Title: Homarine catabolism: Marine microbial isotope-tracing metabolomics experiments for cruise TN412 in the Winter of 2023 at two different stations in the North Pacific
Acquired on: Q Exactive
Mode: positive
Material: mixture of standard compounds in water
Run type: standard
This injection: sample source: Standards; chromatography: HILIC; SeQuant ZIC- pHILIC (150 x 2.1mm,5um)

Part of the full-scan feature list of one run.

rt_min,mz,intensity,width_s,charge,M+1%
8.35,208.043,6.1e4,13,-,-
8.35,195.996,4.4e4,17,-,-
8.35,270.085,3.7e4,16,-,-
8.35,365.207,2.7e4,6,-,-
8.37,209.077,2.5e5,13,-,-
8.37,87.045,2.0e5,17,-,-
8.37,191.111,6.5e4,57,-,-
8.37,383.400,4.4e4,14,-,-
8.37,163.076,3.8e4,20,-,-
8.37,145.035,3.4e4,6,-,-
8.37,206.027,3.1e4,6,-,-
8.37,373.155,3.0e4,7,-,-
8.37,181.009,2.9e4,11,-,-
8.38,314.146,2.5e5,12,-,-
8.38,559.151,2.4e5,10,1,24
8.38,502.158,1.8e5,16,1,24
8.38,159.028,1.0e5,12,-,-
8.38,330.141,7.2e4,12,-,-
8.38,336.165,5.8e4,20,-,-
8.38,207.009,5.0e4,13,-,-
8.38,272.981,4.7e4,6,-,-
8.38,170.048,4.7e4,12,-,-
8.38,158.154,4.3e4,42,-,-
8.38,373.111,3.9e4,11,-,-
8.38,222.113,2.8e4,13,-,-
8.40,327.141,1.2e5,13,-,-
8.40,110.035,7.6e4,12,-,-
8.40,102.034,6.0e4,40,-,-
8.40,112.175,3.4e4,15,-,-
8.40,202.992,2.7e4,8,-,-
8.41,372.152,1.7e5,11,-,-
8.41,119.036,8.1e4,15,-,-
8.41,160.023,3.0e4,18,-,-
8.41,226.053,2.7e4,15,-,-
8.43,138.043,2.5e5,13,-,-
8.43,308.134,2.2e5,22,-,-
8.43,313.052,1.1e5,12,-,-
8.43,95.044,8.0e4,30,-,-
8.43,257.267,4.4e4,34,-,-
8.44,178.123,5.3e4,34,-,-
8.44,171.138,3.3e4,13,-,-
8.44,72.045,2.8e4,33,-,-
8.44,354.099,2.8e4,30,-,-
8.44,141.113,2.7e4,13,-,-
8.46,312.041,1.1e5,41,-,-
8.46,293.075,6.8e4,16,-,-
8.46,274.274,5.0e4,48,-,-
8.47,392.288,4.5e4,13,-,-
8.47,164.136,3.8e4,17,-,-
8.49,158.081,5.0e4,21,-,-
8.49,177.055,4.5e4,58,-,-
8.49,256.059,3.9e4,8,-,-
8.49,111.117,2.7e4,8,-,-
8.50,112.051,4.2e4,9,-,-
8.50,270.965,4.0e4,19,-,-
8.50,135.102,3.8e4,11,-,-
8.50,195.025,3.0e4,27,-,-
8.50,120.066,3.0e4,19,-,-
8.52,125.082,1.3e5,5,-,-
8.52,84.064,4.5e4,27,-,-
8.52,215.089,3.9e4,10,-,-
8.52,199.169,3.9e4,44,-,-
8.52,204.994,3.5e4,30,-,-
8.52,187.144,3.3e4,12,-,-
8.52,148.039,3.0e4,18,-,-
8.52,168.044,2.8e4,20,-,-
8.53,143.048,8.7e4,11,-,-
8.53,162.985,5.0e4,20,-,-
8.53,222.113,3.1e4,27,-,-
8.53,153.139,3.1e4,14,-,-
8.55,165.067,9.5e4,22,-,-
8.55,139.052,4.3e4,8,-,-
8.55,219.989,3.7e4,7,-,-
8.55,112.062,3.0e4,26,-,-
8.55,353.936,3.0e4,30,-,-
8.57,97.077,2.4e5,4,-,-
8.57,140.082,2.1e5,4,-,-
8.57,137.082,1.5e5,4,-,-
8.57,136.087,1.4e5,4,-,-
8.57,123.067,1.3e5,5,-,-
8.57,151.098,1.2e5,5,-,-
8.57,126.066,1.1e5,4,-,-
8.57,94.066,9.7e4,14,-,-
8.57,232.155,9.3e4,5,-,-
8.57,149.082,8.6e4,6,-,-
8.57,152.082,8.5e4,4,-,-
8.57,143.082,8.1e4,5,-,-
8.57,167.093,5.6e4,8,-,-
8.57,135.067,5.6e4,9,-,-
8.57,148.087,4.3e4,9,-,-
8.57,124.004,4.1e4,23,-,-
8.57,232.005,4.0e4,14,-,-
8.57,173.081,3.8e4,10,-,-
8.57,291.107,3.8e4,5,-,-
8.57,223.097,3.2e4,35,-,-
8.57,244.118,3.2e4,35,-,-
8.57,106.066,3.0e4,17,-,-
8.57,153.077,2.8e4,9,-,-
8.57,215.164,2.8e4,30,-,-
8.58,106.050,1.7e5,27,-,-
